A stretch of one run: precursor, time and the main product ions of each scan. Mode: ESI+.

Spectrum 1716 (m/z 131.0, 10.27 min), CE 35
pk 85.0 1.00; pk 103.0 0.09
pk 113.0 0.06

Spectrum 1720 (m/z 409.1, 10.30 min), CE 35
pk 131.1 0.08; pk 149.0 0.26
pk 279.1 1.00; pk 391.2 0.07

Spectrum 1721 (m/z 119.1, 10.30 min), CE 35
pk 73.0 1.00; pk 75.0 0.03
pk 101.0 0.03

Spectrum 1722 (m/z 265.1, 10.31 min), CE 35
pk 117.1 0.02; pk 122.1 1.00
pk 135.2 0.21; pk 144.1 0.49
pk 149.1 0.75; pk 150.2 0.02
pk 156.1 0.03; pk 207.2 0.03
pk 219.1 0.02; pk 221.1 0.26
pk 229.1 0.03; pk 234.1 0.06
pk 247.1 0.32; pk 248.2 0.05

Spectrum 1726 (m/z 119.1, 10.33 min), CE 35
pk 73.1 1.00; pk 74.9 0.03
pk 101.0 0.03

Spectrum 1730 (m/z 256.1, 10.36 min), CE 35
pk 124.0 1.00; pk 125.0 0.51

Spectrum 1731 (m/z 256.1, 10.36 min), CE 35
pk 124.2 0.11; pk 125.0 1.00

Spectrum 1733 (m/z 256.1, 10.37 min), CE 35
pk 124.1 0.22; pk 125.0 0.89
pk 126.0 1.00; pk 196.0 0.03
pk 197.1 0.03; pk 214.2 0.02
pk 240.0 0.06

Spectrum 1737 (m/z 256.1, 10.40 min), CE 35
pk 124.0 1.00

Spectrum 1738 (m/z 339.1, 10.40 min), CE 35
pk 141.0 0.05; pk 145.0 0.02
pk 159.2 0.03; pk 177.0 1.00
pk 191.1 0.04; pk 205.1 0.09
pk 219.1 0.44; pk 248.9 0.02
pk 269.1 0.43; pk 275.2 0.05
pk 280.3 0.02; pk 295.2 0.06
pk 303.2 0.05; pk 321.0 0.28

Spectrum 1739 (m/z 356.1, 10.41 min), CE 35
pk 115.2 0.02; pk 177.0 0.44
pk 225.1 0.03; pk 226.1 0.02
pk 338.0 0.31; pk 338.7 1.00

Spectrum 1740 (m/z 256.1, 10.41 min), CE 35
pk 124.0 0.10; pk 125.0 1.00
pk 196.0 0.03; pk 211.0 0.03
pk 239.1 0.08; pk 240.1 0.02

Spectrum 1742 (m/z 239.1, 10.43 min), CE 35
pk 121.0 0.02; pk 181.1 0.03
pk 202.3 0.06; pk 203.1 0.29
pk 204.1 0.03; pk 220.4 0.24
pk 221.0 1.00; pk 222.1 0.11

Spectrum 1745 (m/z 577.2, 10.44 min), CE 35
pk 203.1 0.09; pk 221.1 0.12
pk 239.1 1.00

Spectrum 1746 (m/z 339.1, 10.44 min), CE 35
pk 131.3 0.03; pk 141.1 0.05
pk 159.1 0.02; pk 163.0 0.04
pk 177.1 1.00; pk 191.1 0.03
pk 205.0 0.08; pk 207.2 0.02
pk 208.5 0.04; pk 209.2 0.06
pk 210.1 0.02; pk 219.1 0.18
pk 249.2 0.02; pk 253.0 0.08
pk 269.1 0.19; pk 274.0 0.03
pk 275.1 0.02; pk 277.1 0.02
pk 279.2 0.02; pk 280.3 0.06
pk 293.2 0.04; pk 295.2 0.08
pk 303.1 0.06; pk 311.1 0.02
pk 321.1 0.42; pk 330.1 0.02

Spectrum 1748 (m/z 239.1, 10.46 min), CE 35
pk 120.9 0.03; pk 181.0 0.02
pk 202.2 0.04; pk 203.1 0.27
pk 204.1 0.03; pk 220.2 0.15
pk 221.1 1.00; pk 222.1 0.10

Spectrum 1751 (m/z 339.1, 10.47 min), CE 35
pk 131.2 0.04; pk 135.0 0.06
pk 141.0 0.03; pk 145.1 0.03
pk 157.1 0.04; pk 159.0 0.03
pk 163.0 0.03; pk 177.0 1.00
pk 191.2 0.03; pk 205.1 0.10
pk 207.2 0.03; pk 209.0 0.18
pk 210.2 0.05; pk 219.1 0.20
pk 229.2 0.03; pk 253.1 0.20
pk 269.1 0.15; pk 273.4 0.05
pk 275.2 0.05; pk 277.1 0.07
pk 280.2 0.06; pk 280.8 0.03
pk 285.2 0.03; pk 293.1 0.06
pk 295.2 0.13; pk 303.0 0.07
pk 308.7 0.03; pk 321.0 0.63

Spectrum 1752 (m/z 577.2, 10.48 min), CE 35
pk 177.1 0.06; pk 196.2 0.04
pk 203.2 0.10; pk 221.2 0.09
pk 237.1 0.05; pk 239.1 1.00
pk 301.2 0.04; pk 338.3 0.07
pk 339.0 0.08; pk 344.9 0.02
pk 361.0 0.04; pk 373.3 0.03
pk 397.3 0.04; pk 429.0 0.04
pk 451.3 0.02; pk 479.4 0.08
pk 496.3 0.03; pk 500.8 0.13
pk 517.2 0.03; pk 559.1 0.16

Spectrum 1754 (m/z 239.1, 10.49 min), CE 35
pk 121.0 0.03; pk 181.1 0.03
pk 202.2 0.05; pk 203.1 0.28
pk 204.2 0.03; pk 220.2 0.17
pk 221.1 1.00; pk 222.0 0.10

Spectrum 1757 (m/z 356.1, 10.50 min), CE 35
pk 177.0 0.32; pk 194.2 0.05
pk 225.1 0.03; pk 226.0 0.05
pk 337.5 0.05; pk 338.7 1.00

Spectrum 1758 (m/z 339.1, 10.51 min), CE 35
pk 131.1 0.06; pk 135.0 0.08
pk 141.0 0.03; pk 159.1 0.03
pk 177.1 0.99; pk 191.1 0.04
pk 205.0 0.10; pk 207.1 0.03
pk 209.0 0.31; pk 210.2 0.08
pk 219.1 0.09; pk 221.1 0.03
pk 225.2 0.06; pk 249.2 0.04
pk 253.1 0.25; pk 263.2 0.06
pk 269.0 0.24; pk 273.1 0.05
pk 274.0 0.06; pk 275.2 0.05
pk 280.4 0.15; pk 293.1 0.09
pk 295.1 0.18; pk 302.9 0.07
pk 309.4 0.04; pk 321.1 1.00
pk 329.5 0.03; pk 330.2 0.08

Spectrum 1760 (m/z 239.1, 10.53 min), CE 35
pk 121.1 0.03; pk 181.0 0.02
pk 202.1 0.04; pk 203.1 0.27
pk 204.1 0.02; pk 220.2 0.18
pk 221.1 1.00; pk 222.1 0.11

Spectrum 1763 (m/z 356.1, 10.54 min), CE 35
pk 177.1 0.35; pk 194.2 0.07
pk 208.1 0.02; pk 225.1 0.04
pk 226.1 0.06; pk 337.6 0.06
pk 338.6 1.00

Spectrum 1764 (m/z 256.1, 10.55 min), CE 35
pk 124.0 1.00; pk 155.1 0.05
pk 238.1 0.08

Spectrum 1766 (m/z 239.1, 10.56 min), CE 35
pk 121.0 0.03; pk 177.2 0.02
pk 181.1 0.02; pk 193.2 0.02
pk 202.1 0.04; pk 203.1 0.27
pk 204.0 0.03; pk 220.2 0.19
pk 221.1 1.00; pk 222.0 0.11

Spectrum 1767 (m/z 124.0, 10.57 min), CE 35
pk 96.1 0.03; pk 107.0 1.00

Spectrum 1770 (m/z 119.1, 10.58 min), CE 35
pk 73.0 1.00; pk 91.0 0.06

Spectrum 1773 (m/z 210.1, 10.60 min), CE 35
pk 175.0 0.07; pk 192.9 1.00

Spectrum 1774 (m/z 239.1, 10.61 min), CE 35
pk 121.1 0.02; pk 181.0 0.02
pk 193.1 0.02; pk 203.1 0.23
pk 221.0 1.00

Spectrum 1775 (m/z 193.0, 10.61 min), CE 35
pk 107.1 0.06; pk 147.1 0.07
pk 174.9 1.00

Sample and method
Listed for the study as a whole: Physcomitrium patens, blank sample
Instrument: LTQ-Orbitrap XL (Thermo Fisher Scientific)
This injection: tissue: gametophore; organism: Physcomitrium patens; treatment: 15N treatment
Title: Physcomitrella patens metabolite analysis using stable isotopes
